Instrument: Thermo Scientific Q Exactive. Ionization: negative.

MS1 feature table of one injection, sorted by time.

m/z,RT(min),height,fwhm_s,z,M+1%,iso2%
314.975,1.44,2.7e5,17,-,-,-
121.031,1.44,1.5e5,7,-,-,-
138.860,1.44,1.3e5,17,-,-,-
227.023,1.44,1.1e5,14,-,-,-
130.957,1.44,1.0e5,13,-,-,-
330.919,1.44,9.4e4,15,-,-,-
173.004,1.44,8.9e4,14,-,-,-
319.176,1.44,7.0e4,6,-,-,-
144.992,1.44,6.3e4,12,-,-,-
268.801,1.44,6.2e4,13,-,-,-
178.859,1.44,6.0e4,10,-,-,-
149.061,1.44,6.0e4,42,-,-,-
180.030,1.44,5.5e4,9,-,-,-
140.036,1.44,5.0e4,12,-,-,-
187.134,1.44,5.0e4,9,-,-,-
171.831,1.45,2.1e5,17,-,-,-
168.832,1.45,2.1e5,15,-,-,-
333.092,1.45,1.7e5,11,-,-,-
192.049,1.45,1.5e5,12,-,-,-
168.914,1.45,1.4e5,15,-,-,-
176.981,1.45,1.3e5,18,-,-,-
221.852,1.45,1.2e5,12,-,-,-
545.068,1.45,1.2e5,5,-,-,-
142.051,1.45,9.0e4,22,-,-,-
451.039,1.45,8.5e4,6,-,-,-
215.967,1.45,6.7e4,11,-,-,-
276.978,1.45,5.6e4,16,-,-,-
116.907,1.46,3.1e5,11,-,-,-
173.829,1.46,1.6e5,16,-,-,-
150.887,1.46,1.2e5,17,-,-,-
152.884,1.46,1.1e5,23,-,-,-
96.960,1.46,1.0e5,18,-,-,-
817.535,1.46,1.0e5,13,-,-,-
205.072,1.46,8.2e4,18,-,-,-
842.582,1.46,8.1e4,11,-,-,-
152.937,1.46,6.8e4,13,-,-,-
738.508,1.46,6.6e4,15,-,-,-
347.153,1.46,6.5e4,2,-,-,-
766.539,1.46,5.8e4,15,-,-,-
162.906,1.46,5.1e4,19,-,-,-
514.284,1.47,1.4e5,13,-,-,-
194.956,1.47,1.3e5,16,-,-,-
170.911,1.47,9.7e4,15,-,-,-
194.906,1.47,6.4e4,17,-,-,-
134.845,1.49,7.7e4,5,-,-,-
132.946,1.49,6.1e4,14,-,-,-
181.014,1.49,4.1e4,4,-,-,-
165.837,1.50,1.9e5,23,-,-,-
885.549,1.50,6.6e4,13,-,-,-
254.939,1.50,5.9e4,21,-,-,-
110.899,1.50,4.4e4,26,-,-,-
160.777,1.50,4.2e4,18,-,-,-
162.773,1.50,4.0e4,17,-,-,-
148.864,1.50,4.0e4,18,-,-,-
154.881,1.50,3.6e4,15,-,-,-
130.996,1.51,2.7e5,20,-,-,-
816.532,1.51,1.9e5,14,-,-,-
144.870,1.51,1.4e5,21,-,-,-
146.867,1.51,1.3e5,21,-,-,-
248.973,1.51,9.8e4,18,-,-,-
844.563,1.51,6.6e4,14,-,-,-
818.527,1.51,5.2e4,11,-,-,-
840.532,1.51,4.5e4,10,-,-,-
122.061,1.51,4.3e4,14,-,-,-
74.940,1.51,4.2e4,26,-,-,-
241.145,1.51,3.3e4,5,-,-,-
198.954,1.52,2.9e5,26,-,-,-
252.942,1.52,1.4e5,23,-,-,-
156.999,1.52,4.9e4,12,-,-,-
154.051,1.52,3.8e4,12,-,-,-
299.202,1.52,3.5e4,9,-,-,-
792.531,1.53,7.9e4,15,-,-,-
156.001,1.53,6.3e4,16,-,-,-
197.118,1.53,5.4e4,14,-,-,-
844.607,1.53,4.4e4,13,-,-,-
162.982,1.55,3.8e4,12,-,-,-
208.845,1.55,3.2e4,11,-,-,-
246.008,1.56,1.7e5,19,-,-,-
131.035,1.56,1.3e5,27,-,-,-
250.019,1.56,9.7e4,18,-,-,-
127.874,1.56,6.8e4,19,-,-,-
167.036,1.56,3.1e4,16,-,-,-
87.020,1.56,2.9e4,22,-,-,-
188.035,1.57,9.6e4,27,-,-,-
275.046,1.57,8.6e4,19,-,-,-
142.999,1.57,6.3e4,23,-,-,-
152.002,1.57,3.8e4,11,-,-,-
129.871,1.57,3.6e4,2,-,-,-
886.552,1.57,3.4e4,8,-,-,-
170.829,1.57,3.0e4,6,-,-,-
140.072,1.57,3.0e4,17,-,-,-
128.933,1.58,6.9e4,12,-,-,-
202.091,1.58,2.9e4,3,-,-,-
84.951,1.59,5.0e4,14,-,-,-
112.972,1.59,3.0e4,10,-,-,-
153.982,1.60,5.6e4,22,-,-,-
258.921,1.60,3.1e4,7,-,-,-
140.964,1.62,2.6e5,5,-,-,-
192.067,1.62,3.5e4,15,-,-,-
132.886,1.62,3.1e4,15,-,-,-
